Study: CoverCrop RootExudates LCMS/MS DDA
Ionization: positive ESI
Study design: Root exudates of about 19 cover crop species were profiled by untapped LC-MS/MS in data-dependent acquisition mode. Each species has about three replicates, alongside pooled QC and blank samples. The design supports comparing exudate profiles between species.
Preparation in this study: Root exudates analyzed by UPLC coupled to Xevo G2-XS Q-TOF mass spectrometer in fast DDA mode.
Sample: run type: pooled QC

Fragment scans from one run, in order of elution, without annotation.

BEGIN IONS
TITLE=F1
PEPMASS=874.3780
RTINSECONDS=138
126.054 154
138.060 54
168.063 78
168.068 47
186.077 226
204.087 999
527.217 56
547.156 53
552.233 55
563.255 44
755.348 77
755.833 125
764.345 60
797.068 59
831.226 47
838.339 55
847.839 43
856.342 53
856.381 111
856.871 133
857.363 168
866.375 47
END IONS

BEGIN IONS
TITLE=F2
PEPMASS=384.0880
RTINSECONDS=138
136.063 98
162.078 109
188.057 56
192.054 64
206.068 77
234.064 103
252.073 999
253.074 64
END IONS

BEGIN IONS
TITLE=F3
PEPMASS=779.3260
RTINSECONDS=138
133.098 49
144.039 33
172.078 52
260.097 26
282.125 29
391.195 134
418.027 32
424.000 31
433.027 29
440.921 33
444.171 45
445.138 29
504.115 36
521.243 32
558.249 37
576.253 999
577.255 190
577.283 85
609.698 62
648.243 29
749.770 41
779.327 381
END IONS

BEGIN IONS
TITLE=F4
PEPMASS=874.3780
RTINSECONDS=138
126.055 95
138.058 249
168.065 199
186.072 111
186.079 89
204.089 999
205.079 55
205.090 87
222.100 223
398.102 52
462.216 56
560.753 61
653.807 62
662.299 270
673.672 58
754.826 232
755.331 105
764.345 195
856.381 75
856.861 193
865.866 113
865.883 58
END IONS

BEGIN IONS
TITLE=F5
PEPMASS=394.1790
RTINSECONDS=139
162.076 28
226.142 139
226.157 34
227.150 20
244.155 999
245.158 142
262.167 63
358.189 30
376.200 114
377.214 20
END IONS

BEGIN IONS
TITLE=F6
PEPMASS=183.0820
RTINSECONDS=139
70.070 87
79.055 107
95.059 297
98.985 115
100.933 126
101.938 71
108.070 141
109.076 604
115.060 104
120.054 81
121.078 174
122.081 145
122.088 101
123.055 71
123.090 999
123.101 309
124.093 88
136.100 68
137.076 306
137.107 649
138.116 88
165.106 98
END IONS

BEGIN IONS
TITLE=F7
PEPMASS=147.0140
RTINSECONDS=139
65.040 175
66.043 22
74.020 23
75.025 56
77.039 24
79.060 41
91.055 999
92.051 24
92.054 55
92.060 54
102.042 21
116.063 27
119.049 118
131.057 36
131.069 27
131.075 24
132.066 27
END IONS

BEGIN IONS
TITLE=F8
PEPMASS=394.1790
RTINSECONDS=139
178.129 29
226.145 144
244.154 999
244.165 255
245.162 58
262.165 50
376.198 127
377.200 36
END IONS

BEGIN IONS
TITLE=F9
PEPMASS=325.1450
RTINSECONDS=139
80.054 97
81.034 160
84.045 65
99.037 83
100.037 91
112.040 75
119.062 100
126.053 333
126.062 143
134.062 102
142.044 58
142.051 103
148.113 63
167.081 84
183.074 141
183.084 80
213.087 200
225.084 71
243.098 999
243.110 242
244.101 97
267.076 126
END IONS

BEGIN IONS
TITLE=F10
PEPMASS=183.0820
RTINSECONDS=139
94.059 110
96.068 182
97.971 426
108.062 112
108.070 219
109.075 530
109.084 170
119.080 103
121.081 111
122.078 103
123.091 999
123.097 368
124.079 149
124.095 286
124.112 147
124.899 308
129.045 149
137.074 501
137.107 491
137.115 142
165.069 157
168.069 145
END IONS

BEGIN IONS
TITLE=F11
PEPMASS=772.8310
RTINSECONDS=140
126.054 999
126.060 292
138.056 500
144.065 199
168.067 956
186.074 262
204.085 967
204.097 749
205.089 181
392.184 136
462.218 290
560.753 229
599.774 187
614.770 166
647.296 178
652.294 142
653.279 159
653.292 357
653.419 320
653.796 283
662.803 248
755.321 238
END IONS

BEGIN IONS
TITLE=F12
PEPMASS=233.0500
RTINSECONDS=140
107.052 174
114.037 147
121.078 201
124.115 90
147.072 106
148.090 130
152.048 103
158.043 117
159.096 171
160.073 98
169.057 155
170.102 130
172.111 188
173.067 975
173.076 999
174.076 227
175.042 84
189.071 302
190.127 103
191.122 141
206.133 120
215.077 182
END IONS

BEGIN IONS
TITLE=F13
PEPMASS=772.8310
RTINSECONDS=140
126.054 393
127.056 112
138.053 817
138.065 195
144.068 186
168.064 573
186.069 119
186.077 492
187.071 100
204.088 999
222.095 150
391.174 150
462.218 188
487.236 98
560.747 219
561.244 243
561.751 114
653.299 248
654.289 191
662.802 119
754.822 243
764.841 162
END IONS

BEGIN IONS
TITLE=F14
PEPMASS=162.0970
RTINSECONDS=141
80.043 68
80.055 137
84.958 50
84.965 73
93.065 49
102.053 46
108.089 72
116.050 129
118.069 56
120.084 157
121.088 212
131.069 62
132.072 60
132.081 102
133.086 64
134.059 53
134.094 81
135.095 65
135.103 53
146.097 999
147.106 184
148.108 46
END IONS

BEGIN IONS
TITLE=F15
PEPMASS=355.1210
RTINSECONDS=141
110.075 39
116.073 39
136.076 40
137.071 45
141.103 40
176.110 36
181.062 999
182.064 96
183.086 42
196.102 38
198.047 37
209.052 255
209.061 302
227.066 167
228.070 79
240.091 46
255.086 48
263.139 172
273.070 49
274.844 47
291.136 65
309.134 39
END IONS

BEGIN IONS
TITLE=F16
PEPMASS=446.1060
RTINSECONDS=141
253.060 89
254.092 205
255.076 195
259.073 999
260.075 102
269.116 85
272.111 85
280.074 182
282.087 874
282.096 309
283.077 241
284.101 97
284.118 141
298.076 124
307.085 230
308.074 103
317.091 112
325.084 247
325.095 690
325.118 189
326.110 111
337.121 95
END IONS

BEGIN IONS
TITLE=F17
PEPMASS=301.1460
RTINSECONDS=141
71.051 58
100.114 92
104.107 219
114.056 132
115.063 60
119.053 60
126.091 139
126.102 77
127.072 122
137.044 68
138.052 85
143.035 999
151.035 68
183.065 64
189.128 225
196.102 152
199.089 66
200.092 120
210.091 73
237.126 73
243.113 68
266.091 102
END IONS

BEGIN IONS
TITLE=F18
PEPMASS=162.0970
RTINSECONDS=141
51.021 44
61.015 39
77.038 41
79.059 62
80.048 297
80.055 70
92.057 66
93.043 48
118.070 41
121.086 102
121.095 44
130.065 39
131.072 70
132.078 111
133.079 108
133.090 60
134.064 53
136.113 65
146.023 42
146.098 999
147.102 319
160.118 63
END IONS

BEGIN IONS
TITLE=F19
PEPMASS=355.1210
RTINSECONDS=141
98.074 43
110.073 44
164.033 67
180.083 66
181.062 999
182.060 52
183.073 42
209.056 537
210.065 57
214.063 42
218.115 55
227.065 84
238.036 49
263.139 172
263.152 38
265.156 45
273.074 65
274.120 65
276.040 42
291.135 103
309.116 62
309.157 45
END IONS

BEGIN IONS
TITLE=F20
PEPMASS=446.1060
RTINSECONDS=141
124.078 57
204.084 71
227.077 92
230.089 78
231.081 55
240.129 65
255.078 239
259.073 844
260.080 176
264.074 169
282.084 227
282.093 105
284.074 81
297.090 61
319.114 78
325.095 999
326.086 115
326.102 161
342.107 65
343.112 88
368.092 82
428.136 57
END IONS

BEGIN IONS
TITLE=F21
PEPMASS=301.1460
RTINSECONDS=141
61.042 107
70.069 107
84.081 132
99.051 149
100.113 94
112.102 96
112.115 99
114.054 103
126.103 152
128.078 96
138.096 100
142.085 110
143.036 999
144.070 92
196.097 240
196.106 176
197.103 94
203.113 164
229.052 148
229.109 119
256.087 181
285.164 103
END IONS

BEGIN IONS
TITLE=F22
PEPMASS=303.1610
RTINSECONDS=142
95.091 74
114.058 163
126.057 40
130.071 44
132.064 45
132.070 41
132.085 50
143.034 999
144.038 62
144.067 44
148.122 39
154.070 55
156.073 41
170.058 45
174.054 49
182.071 71
189.084 42
191.091 48
198.114 215
226.148 91
230.137 51
260.055 56
END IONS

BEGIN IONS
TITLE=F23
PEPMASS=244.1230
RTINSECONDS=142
79.061 136
84.046 999
85.027 162
85.033 222
102.053 140
102.058 138
114.089 138
117.050 124
117.059 168
130.068 165
131.061 140
132.082 404
141.087 123
141.152 128
144.065 119
154.072 117
157.073 126
159.092 317
162.080 158
167.064 302
183.063 117
226.112 147
END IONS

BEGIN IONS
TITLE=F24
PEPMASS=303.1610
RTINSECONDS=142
73.028 108
87.046 115
114.055 340
132.070 269
140.075 159
143.032 999
143.040 621
143.047 176
156.081 191
159.100 83
160.065 186
173.071 88
183.061 162
185.097 101
189.008 92
198.113 679
201.113 95
226.146 371
233.104 104
244.122 87
267.177 99
286.177 208
END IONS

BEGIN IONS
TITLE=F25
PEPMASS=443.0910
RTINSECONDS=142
111.064 23
137.070 22
149.022 64
155.033 28
166.951 27
174.055 21
212.119 90
225.028 37
252.033 47
283.103 24
283.129 21
302.130 47
317.086 999
318.091 115
337.129 22
361.115 51
369.057 21
427.162 52
END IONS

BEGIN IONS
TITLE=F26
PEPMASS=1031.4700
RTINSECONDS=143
345.180 100
448.186 69
474.222 76
546.276 177
559.083 66
634.303 324
645.927 92
654.315 71
687.278 69
721.131 158
722.455 69
742.326 127
802.388 84
825.596 71
837.377 269
887.221 82
1022.451 999
1022.643 82
1022.937 229
1023.448 419
1023.487 174
1024.453 69
END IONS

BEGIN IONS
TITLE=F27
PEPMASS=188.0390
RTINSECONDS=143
73.015 82
81.047 81
91.055 71
115.048 276
115.057 999
116.045 102
116.051 98
116.058 154
117.054 128
118.057 101
118.067 620
119.071 99
128.049 152
140.050 170
142.066 624
143.055 100
143.065 163
143.073 66
144.081 129
145.092 68
170.059 103
171.090 70
END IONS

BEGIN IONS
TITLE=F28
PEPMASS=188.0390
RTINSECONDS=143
82.011 77
91.057 126
115.055 999
116.052 457
116.058 151
117.056 122
118.062 232
118.070 264
128.049 88
132.084 99
140.048 61
142.053 104
142.061 219
142.074 162
143.062 75
143.073 265
144.041 86
144.075 67
144.088 98
170.052 57
170.063 204
170.072 67
END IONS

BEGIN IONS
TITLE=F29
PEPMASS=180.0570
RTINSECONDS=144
86.006 88
93.069 61
95.024 404
106.064 103
107.068 92
108.063 63
110.033 462
110.041 184
111.986 161
120.080 266
121.089 418
132.080 86
132.088 92
134.062 95
134.093 86
135.030 584
137.080 108
146.096 999
147.101 430
162.126 777
162.133 290
163.070 64
END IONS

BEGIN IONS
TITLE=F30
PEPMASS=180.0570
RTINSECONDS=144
86.008 102
86.015 86
95.022 197
95.031 49
106.063 50
110.036 536
111.987 173
120.080 115
120.089 64
121.087 317
122.060 77
122.093 82
132.082 86
134.093 98
135.031 459
135.093 50
136.046 60
137.082 77
146.096 999
147.103 304
162.130 795
163.065 87
END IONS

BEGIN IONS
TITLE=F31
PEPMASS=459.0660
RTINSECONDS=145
100.116 79
148.063 125
155.044 95
155.054 174
156.053 79
182.078 105
182.098 119
187.077 86
193.132 147
210.130 81
218.125 95
229.074 92
233.145 88
237.121 577
237.136 97
246.933 81
279.147 999
280.152 81
298.026 99
308.119 105
356.170 174
400.148 117
END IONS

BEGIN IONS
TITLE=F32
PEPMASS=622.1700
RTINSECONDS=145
180.088 176
201.062 155
201.076 262
215.108 175
259.070 444
318.109 349
325.092 999
326.104 146
344.102 175
354.137 252
362.098 426
362.119 185
364.097 167
381.092 146
385.132 184
402.149 259
428.114 516
428.135 162
429.130 187
446.125 327
489.145 144
546.270 164
END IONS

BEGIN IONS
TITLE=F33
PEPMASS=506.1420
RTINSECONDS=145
142.055 67
208.085 49
236.081 81
241.069 49
259.073 727
260.087 66
264.073 88
269.101 98
282.088 381
283.090 94
293.117 100
297.103 72
297.118 49
297.136 75
318.111 56
325.093 999
326.103 253
362.102 110
363.094 56
385.125 114
428.134 97
429.141 55
END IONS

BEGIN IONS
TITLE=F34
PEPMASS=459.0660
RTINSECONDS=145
70.062 62
111.054 66
112.054 112
112.090 58
113.097 62
142.045 62
144.092 71
155.043 244
193.135 99
221.034 54
235.955 62
237.127 338
238.151 55
270.089 106
279.145 999
279.161 319
280.151 87
294.137 125
297.149 46
379.120 116
401.034 45
416.133 46
END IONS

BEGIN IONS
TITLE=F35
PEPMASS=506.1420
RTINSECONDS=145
226.092 41
227.100 41
230.097 36
255.088 99
259.072 601
260.071 59
269.100 63
282.081 101
282.092 203
297.122 53
307.085 68
318.105 61
325.094 999
325.115 55
326.095 166
326.107 55
327.049 36
362.093 130
362.113 53
410.110 44
428.121 49
429.152 54
END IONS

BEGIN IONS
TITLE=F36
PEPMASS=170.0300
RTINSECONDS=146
60.991 49
77.041 84
79.058 133
81.075 68
82.066 146
83.053 49
88.983 60
91.057 84
92.062 103
95.061 49
110.063 76
115.051 999
115.059 656
116.055 328
124.079 105
124.995 86
128.046 83
140.049 195
140.060 90
141.056 152
142.068 170
155.078 76
END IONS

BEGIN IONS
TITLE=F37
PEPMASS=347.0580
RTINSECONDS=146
130.071 75
134.043 102
135.088 92
144.081 112
154.068 154
155.060 113
156.078 101
156.099 100
157.082 98
158.066 108
172.087 95
173.069 88
183.060 186
198.062 184
199.047 216
200.070 478
201.068 999
214.071 99
227.104 90
244.059 159
244.074 78
244.115 102
END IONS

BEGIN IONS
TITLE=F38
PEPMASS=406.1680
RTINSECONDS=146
100.078 255
146.062 326
156.081 241
172.075 278
178.122 342
199.107 228
200.070 223
202.086 341
222.088 223
226.053 396
244.056 241
244.065 383
244.157 648
254.110 273
257.094 446
268.072 214
273.097 219
273.125 241
298.114 310
360.137 260
388.202 999
389.195 269
END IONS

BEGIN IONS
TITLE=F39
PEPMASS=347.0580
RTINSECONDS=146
130.063 186
130.073 82
155.075 108
156.079 254
156.088 122
168.986 196
170.094 102
173.077 178
173.106 126
183.060 142
188.071 92
199.049 227
200.065 155
200.079 197
201.068 999
202.089 92
202.100 93
243.073 105
244.060 275
244.110 90
245.054 98
265.096 93
END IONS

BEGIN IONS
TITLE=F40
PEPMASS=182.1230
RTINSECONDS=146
79.054 212
81.067 176
81.075 226
83.085 144
83.090 239
84.083 546
95.087 133
97.972 305
107.035 359
107.087 158
115.058 180
122.098 153
123.117 999
124.110 298
124.119 298
128.048 126
134.046 799
134.053 219
136.079 239
136.097 124
137.107 172
165.114 167
END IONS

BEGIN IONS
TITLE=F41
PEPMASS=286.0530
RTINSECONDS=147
112.111 21
123.090 29
163.130 31
172.069 20
179.031 35
213.061 54
213.072 45
214.079 22
222.067 265
223.047 29
223.066 55
240.076 999
241.075 104
241.090 81
END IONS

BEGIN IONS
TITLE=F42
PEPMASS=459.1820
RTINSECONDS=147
111.056 65
147.044 32
153.080 55
155.045 168
185.134 22
193.134 44
219.121 21
222.116 26
235.158 181
237.126 414
238.130 48
279.146 999
280.140 75
280.153 64
290.182 36
316.120 47
354.131 20
END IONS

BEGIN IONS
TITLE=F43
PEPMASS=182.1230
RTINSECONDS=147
55.059 107
81.070 141
83.088 266
84.082 547
84.086 183
91.055 128
95.095 137
97.971 175
100.936 218
105.070 200
107.087 256
109.066 174
109.075 130
115.063 161
123.118 999
124.113 845
124.123 375
125.096 166
134.046 638
134.055 144
148.101 112
149.999 123
END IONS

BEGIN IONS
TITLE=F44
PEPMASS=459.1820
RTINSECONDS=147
111.055 36
130.050 38
139.092 32
147.048 43
155.043 85
155.051 49
169.038 33
193.136 78
225.102 29
235.152 31
235.159 53
235.983 33
236.155 44
237.125 733
237.153 28
238.125 99
259.144 29
279.147 999
280.149 109
356.175 88
360.112 29
386.110 55
END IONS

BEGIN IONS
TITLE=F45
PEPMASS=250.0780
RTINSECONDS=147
111.101 70
120.081 72
121.093 117
122.028 123
124.040 54
130.040 52
137.099 51
148.114 75
150.022 71
162.125 70
168.008 70
168.031 999
169.040 79
172.948 51
188.108 52
191.086 68
193.107 78
204.107 53
204.115 207
204.140 187
205.131 53
216.104 68
END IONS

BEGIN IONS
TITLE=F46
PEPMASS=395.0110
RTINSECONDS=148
124.042 101
124.050 52
126.056 488
128.070 54
131.060 57
140.085 48
147.052 102
157.075 193
159.100 58
174.047 58
193.103 54
203.088 48
225.064 113
227.084 126
279.140 52
285.334 116
290.923 51
314.091 52
350.113 999
352.132 93
377.023 54
378.126 89
END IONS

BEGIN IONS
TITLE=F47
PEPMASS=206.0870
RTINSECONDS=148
78.036 79
80.051 91
82.067 30
83.085 22
83.092 28
96.073 24
119.050 24
119.069 21
121.086 27
122.031 22
122.076 21
124.040 999
124.046 299
125.043 34
130.078 31
134.098 29
135.080 24
137.029 61
146.098 51
147.083 22
160.079 79
189.106 26
END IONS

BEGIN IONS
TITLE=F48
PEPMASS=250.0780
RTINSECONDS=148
95.027 117
121.092 245
122.039 76
122.064 83
122.099 117
131.074 80
146.068 133
149.088 138
160.059 92
163.039 170
166.084 90
168.031 999
168.062 85
173.067 108
173.105 85
174.992 76
186.130 83
188.111 116
192.106 80
204.071 78
206.089 82
232.137 105
END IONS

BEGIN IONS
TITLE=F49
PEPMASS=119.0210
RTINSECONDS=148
62.018 61
65.014 72
65.038 309
65.043 385
66.040 44
73.001 39
74.024 116
75.024 186
76.008 44
77.040 57
89.037 46
90.037 39
90.048 112
91.056 999
92.046 48
92.059 99
101.042 39
102.052 90
103.055 103
103.063 110
115.053 46
115.061 75
END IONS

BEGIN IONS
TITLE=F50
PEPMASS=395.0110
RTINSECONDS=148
87.972 39
124.037 247
124.048 65
125.047 96
126.055 480
126.062 132
147.041 54
147.050 49
159.090 108
178.057 40
203.080 144
225.070 272
227.085 210
263.083 59
265.097 69
267.182 52
279.144 47
306.146 55
334.194 50
350.115 999
352.127 37
352.139 85
END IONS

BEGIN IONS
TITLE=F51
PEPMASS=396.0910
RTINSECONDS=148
98.063 93
124.041 531
125.021 44
126.054 701
126.062 185
127.059 50
138.055 74
157.077 98
159.092 54
203.079 125
203.088 49
225.065 364
225.082 57
227.079 165
228.089 54
265.015 43
271.073 53
272.071 53
350.113 999
351.111 149
351.133 79
385.119 52
END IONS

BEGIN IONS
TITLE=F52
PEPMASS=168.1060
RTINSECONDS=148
77.038 221
91.053 268
91.060 351
93.070 706
94.069 356
95.061 706
95.066 421
95.076 312
107.071 238
109.076 951
110.096 482
111.083 202
115.051 325
123.087 208
124.077 519
125.081 234
125.091 255
137.070 812
138.079 999
151.066 405
153.079 323
153.086 219
END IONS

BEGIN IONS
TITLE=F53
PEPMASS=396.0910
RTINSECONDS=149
80.047 50
98.060 57
124.037 267
124.045 172
126.056 854
127.062 50
144.093 71
146.049 57
148.082 79
153.077 67
157.090 65
159.093 110
203.082 149
225.065 63
225.077 67
226.068 52
227.084 143
306.086 48
310.124 54
350.114 999
351.115 163
352.132 71
END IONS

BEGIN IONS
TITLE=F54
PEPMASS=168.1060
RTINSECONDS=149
77.041 166
78.054 188
80.050 157
91.057 429
93.072 654
94.062 304
94.068 195
95.058 286
95.064 363
95.072 197
108.091 357
109.075 328
110.097 749
111.066 199
111.093 214
124.075 157
124.082 335
125.082 186
137.074 517
138.078 999
150.131 386
153.080 225
END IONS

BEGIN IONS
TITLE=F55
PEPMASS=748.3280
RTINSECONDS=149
144.070 291
239.089 291
244.167 456
257.128 378
345.175 446
375.143 340
413.139 417
474.215 349
510.133 252
532.042 437
533.109 388
563.264 553
601.796 310
602.354 417
602.779 505
620.980 330
648.299 388
650.134 252
659.282 999
718.764 301
730.301 408
730.347 417
END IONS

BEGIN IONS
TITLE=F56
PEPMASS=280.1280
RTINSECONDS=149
95.027 146
98.060 97
111.053 237
116.019 122
120.077 96
120.082 91
120.090 86
134.078 107
136.062 999
152.115 94
156.043 103
162.040 518
188.108 121
201.052 183
202.050 546
202.059 344
203.042 81
205.999 120
206.007 108
207.080 132
219.130 81
262.147 92
END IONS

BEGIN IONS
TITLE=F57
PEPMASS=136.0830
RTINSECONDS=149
65.039 23
77.044 43
79.055 61
91.056 70
93.059 22
96.081 27
106.065 73
106.074 48
107.073 46
108.079 111
109.078 41
119.035 38
120.072 34
120.080 135
120.089 36
121.089 999
122.095 38
END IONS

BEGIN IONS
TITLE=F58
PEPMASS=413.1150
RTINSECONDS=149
120.067 69
136.062 999
137.065 45
155.045 54
158.107 34
162.040 898
162.050 458
182.061 34
193.134 48
195.104 93
221.089 60
221.100 32
228.103 34
228.128 34
235.161 43
237.126 66
279.146 112
281.098 195
281.111 91
282.112 34
337.083 35
396.114 35
END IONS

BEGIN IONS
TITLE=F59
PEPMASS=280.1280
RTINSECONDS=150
83.069 116
95.025 106
111.055 138
119.031 106
119.037 110
120.078 278
120.084 203
136.064 999
144.066 168
147.042 157
155.044 116
156.046 135
156.055 169
162.043 668
201.046 362
202.043 188
202.051 603
205.996 164
206.008 294
207.107 111
220.135 116
234.105 109
END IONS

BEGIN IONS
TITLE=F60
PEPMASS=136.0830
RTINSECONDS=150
77.042 29
79.056 49
81.061 30
91.053 49
91.059 31
94.063 22
106.065 63
107.051 42
107.071 22
108.080 74
108.087 69
109.080 30
119.033 42
120.082 177
121.089 999
122.090 37
122.095 45
END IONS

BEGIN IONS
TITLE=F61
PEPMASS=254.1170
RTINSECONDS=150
83.088 216
84.047 233
103.053 208
106.069 211
111.065 202
112.037 228
123.091 331
136.076 209
138.067 273
139.090 174
152.069 327
153.077 207
170.123 196
177.104 999
191.112 259
193.136 171
194.116 501
194.126 426
208.140 185
209.072 174
218.124 194
219.115 222
END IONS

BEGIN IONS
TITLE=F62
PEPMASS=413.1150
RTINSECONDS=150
119.030 40
120.064 88
136.062 963
137.067 111
162.041 999
193.132 34
193.140 64
233.082 53
235.153 54
237.128 49
262.077 38
262.088 40
272.133 43
275.123 35
279.146 122
280.144 48
281.088 120
281.102 444
342.260 35
349.108 81
359.075 52
371.137 36
END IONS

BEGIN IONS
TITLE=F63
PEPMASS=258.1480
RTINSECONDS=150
72.082 36
95.051 42
96.082 186
97.068 35
100.075 50
100.082 59
111.044 69
111.052 46
112.108 45
114.092 999
115.094 41
121.027 39
131.118 33
131.127 31
156.078 74
171.095 41
178.121 36
185.072 85
193.043 40
206.118 85
213.068 110
213.155 42
END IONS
